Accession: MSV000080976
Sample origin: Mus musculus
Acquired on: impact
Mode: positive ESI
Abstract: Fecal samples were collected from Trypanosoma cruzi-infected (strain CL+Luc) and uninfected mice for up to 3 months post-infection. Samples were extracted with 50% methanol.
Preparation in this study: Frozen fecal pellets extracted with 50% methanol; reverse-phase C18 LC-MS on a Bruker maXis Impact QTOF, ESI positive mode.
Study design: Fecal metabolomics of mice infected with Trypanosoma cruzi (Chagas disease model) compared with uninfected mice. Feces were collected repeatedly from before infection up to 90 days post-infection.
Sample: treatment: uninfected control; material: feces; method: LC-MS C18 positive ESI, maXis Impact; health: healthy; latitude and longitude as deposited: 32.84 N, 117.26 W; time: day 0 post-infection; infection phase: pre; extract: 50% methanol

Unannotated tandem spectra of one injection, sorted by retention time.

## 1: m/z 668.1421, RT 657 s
{"ms2": [[380.2491, 562], [389.2531, 735], [409.2698, 702], [438.2906, 833], [447.2949, 1000], [467.3120, 789], [496.3326, 703], [505.3360, 725], [563.3785, 701], [621.4217, 757]]}

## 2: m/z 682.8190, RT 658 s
{"ms2": [[117.0960, 742], [389.2537, 747], [431.2808, 1000], [433.2786, 895], [438.2905, 769], [447.2932, 897], [460.3034, 783], [505.3358, 869], [563.3784, 758], [679.4594, 906]]}

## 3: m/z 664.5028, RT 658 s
{"ms2": [[117.0960, 569], [380.2487, 576], [389.2532, 820], [409.2701, 630], [438.2908, 700], [447.2939, 1000], [467.3106, 608], [505.3360, 937], [563.3771, 744], [621.4200, 760]]}

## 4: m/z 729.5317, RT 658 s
{"ms2": [[117.0959, 1000], [157.1268, 589], [175.1370, 851], [233.1795, 551], [447.2945, 779], [467.3104, 561], [505.3348, 866], [563.3782, 597], [621.4189, 546], [679.4643, 573]]}

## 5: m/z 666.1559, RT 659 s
{"ms2": [[117.0964, 631], [389.2541, 767], [409.2706, 595], [438.2907, 625], [447.2955, 1000], [467.3124, 521], [496.3337, 539], [505.3372, 844], [563.3779, 807], [621.4215, 804]]}

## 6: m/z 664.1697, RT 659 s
{"ms2": [[117.0961, 559], [389.2534, 665], [409.2706, 660], [438.2910, 662], [447.2960, 1000], [467.3117, 701], [496.3318, 550], [505.3375, 895], [563.3796, 844], [621.4205, 873]]}

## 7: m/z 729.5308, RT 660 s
{"ms2": [[117.0960, 1000], [157.1265, 527], [175.1371, 760], [405.2463, 556], [417.2686, 521], [446.2879, 593], [447.2956, 819], [467.3104, 521], [621.4202, 539], [679.4644, 719]]}

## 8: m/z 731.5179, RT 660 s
{"ms2": [[117.0962, 941], [389.2519, 825], [417.2664, 862], [446.2880, 1000], [475.3089, 852], [504.3307, 846], [505.3376, 877], [563.3784, 783], [621.4211, 758], [679.4596, 853]]}

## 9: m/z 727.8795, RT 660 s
{"ms2": [[117.0966, 1000], [157.1276, 540], [175.1376, 593], [389.2535, 509], [447.2943, 653], [475.3094, 553], [505.3357, 719], [563.3760, 508], [621.4183, 625], [679.4601, 499]]}

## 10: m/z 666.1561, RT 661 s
{"ms2": [[117.0957, 655], [389.2531, 796], [409.2703, 643], [438.2909, 669], [447.2955, 1000], [467.3124, 667], [496.3327, 511], [505.3363, 952], [563.3774, 906], [621.4199, 887]]}

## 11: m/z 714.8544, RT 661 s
{"ms2": [[117.0961, 1000], [175.1372, 839], [389.2564, 819], [395.2556, 578], [419.2663, 663], [447.2949, 784], [505.3355, 655], [621.4200, 616], [679.4617, 812], [709.4742, 596]]}

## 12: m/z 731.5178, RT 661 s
{"ms2": [[99.0862, 717], [117.0959, 851], [409.2717, 851], [446.2866, 785], [447.2954, 1000], [475.3092, 779], [504.3335, 833], [505.3355, 751], [621.4193, 749], [679.4626, 827]]}

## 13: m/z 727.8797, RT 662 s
{"ms2": [[117.0959, 1000], [175.1373, 832], [389.2523, 664], [446.2881, 731], [447.2952, 768], [504.3297, 604], [505.3361, 796], [621.4199, 755], [679.4597, 664], [725.4900, 776]]}

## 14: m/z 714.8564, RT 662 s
{"ms2": [[117.0949, 1000], [175.1369, 869], [419.2624, 878], [447.2926, 715], [453.2938, 727], [482.3162, 741], [505.3343, 753], [621.4180, 724], [679.4595, 776], [709.4746, 746]]}

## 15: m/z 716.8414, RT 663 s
{"ms2": [[117.0954, 849], [409.2684, 732], [424.2762, 809], [447.2934, 1000], [453.2950, 928], [482.3139, 809], [505.3352, 766], [511.3387, 740], [621.4193, 745], [679.4595, 667]]}

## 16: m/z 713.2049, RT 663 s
{"ms2": [[117.0957, 1000], [175.1369, 777], [438.2900, 614], [447.2934, 673], [453.2932, 702], [482.3161, 694], [505.3324, 583], [651.4305, 586], [679.4589, 674], [709.4702, 599]]}

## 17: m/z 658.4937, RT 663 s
{"ms2": [[117.0952, 808], [175.1371, 749], [409.2676, 512], [447.2941, 851], [505.3351, 840], [563.3757, 524], [655.4443, 591], [655.6942, 745], [655.9465, 1000], [656.1962, 599]]}

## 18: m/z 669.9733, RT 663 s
{"ms2": [[117.0956, 14], [447.2941, 14], [505.3357, 13], [666.7029, 26], [666.9526, 24], [667.1998, 17], [667.4551, 829], [667.7901, 1000], [668.1245, 594], [668.4585, 273]]}

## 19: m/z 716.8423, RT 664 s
{"ms2": [[389.2526, 841], [409.2687, 758], [419.2613, 897], [424.2727, 834], [438.2886, 976], [447.2933, 842], [453.2960, 972], [482.3159, 1000], [511.3352, 800], [679.4576, 775]]}

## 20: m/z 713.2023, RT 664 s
{"ms2": [[117.0956, 876], [175.1376, 1000], [389.2516, 729], [395.2520, 723], [419.2622, 709], [447.2935, 991], [505.3381, 730], [563.3747, 760], [679.4599, 830], [709.4684, 783]]}

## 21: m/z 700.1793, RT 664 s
{"ms2": [[117.0961, 961], [175.1363, 1000], [389.2481, 657], [431.2850, 704], [447.2931, 793], [505.3354, 880], [563.3773, 651], [621.4184, 662], [665.4497, 816], [679.4567, 716]]}

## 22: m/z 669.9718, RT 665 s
{"ms2": [[447.2938, 16], [563.3745, 16], [666.4518, 23], [666.7025, 32], [666.9495, 30], [667.2017, 21], [667.4558, 867], [667.7905, 1000], [668.1246, 626], [668.4598, 282]]}

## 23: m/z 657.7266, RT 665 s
{"ms2": [[175.1377, 370], [389.2554, 418], [447.2929, 438], [505.3314, 403], [563.3777, 382], [621.4164, 345], [655.4427, 559], [655.6945, 1000], [655.9468, 810], [656.2012, 357]]}

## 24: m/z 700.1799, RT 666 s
{"ms2": [[117.0963, 1000], [175.1375, 650], [389.2544, 661], [431.2860, 589], [433.2810, 798], [447.2947, 915], [467.3097, 556], [505.3358, 712], [621.4214, 599], [679.4622, 595]]}

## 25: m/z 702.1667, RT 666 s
{"ms2": [[117.0968, 877], [389.2542, 733], [433.2806, 807], [438.2911, 913], [447.2980, 1000], [460.3034, 986], [467.3129, 680], [489.3259, 721], [505.3365, 875], [679.4622, 681]]}

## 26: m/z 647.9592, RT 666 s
{"ms2": [[117.0967, 845], [133.0895, 1000], [374.2327, 495], [453.2951, 480], [548.3613, 526], [621.4134, 621], [644.6960, 497], [644.9349, 594], [645.1868, 631], [645.4352, 534]]}

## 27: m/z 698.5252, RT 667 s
{"ms2": [[117.0961, 955], [175.1381, 934], [375.2397, 756], [402.2600, 816], [431.2857, 807], [447.2949, 1000], [460.3058, 829], [489.3233, 727], [665.4464, 724], [679.4636, 856]]}

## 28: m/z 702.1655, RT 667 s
{"ms2": [[117.0966, 910], [380.2491, 792], [389.2537, 734], [409.2709, 754], [431.2836, 1000], [438.2928, 710], [447.2953, 734], [460.3018, 803], [489.3227, 710], [505.3380, 730]]}

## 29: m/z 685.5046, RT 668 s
{"ms2": [[117.0962, 361], [389.2535, 362], [438.2898, 362], [447.2966, 500], [505.3364, 428], [621.4188, 411], [679.4627, 379], [682.2006, 401], [682.4659, 1000], [682.7987, 469]]}

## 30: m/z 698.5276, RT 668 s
{"ms2": [[117.0959, 1000], [175.1372, 750], [389.2554, 901], [431.2823, 736], [433.2785, 754], [438.2910, 739], [447.2966, 898], [491.3229, 726], [505.3374, 798], [679.4641, 800]]}
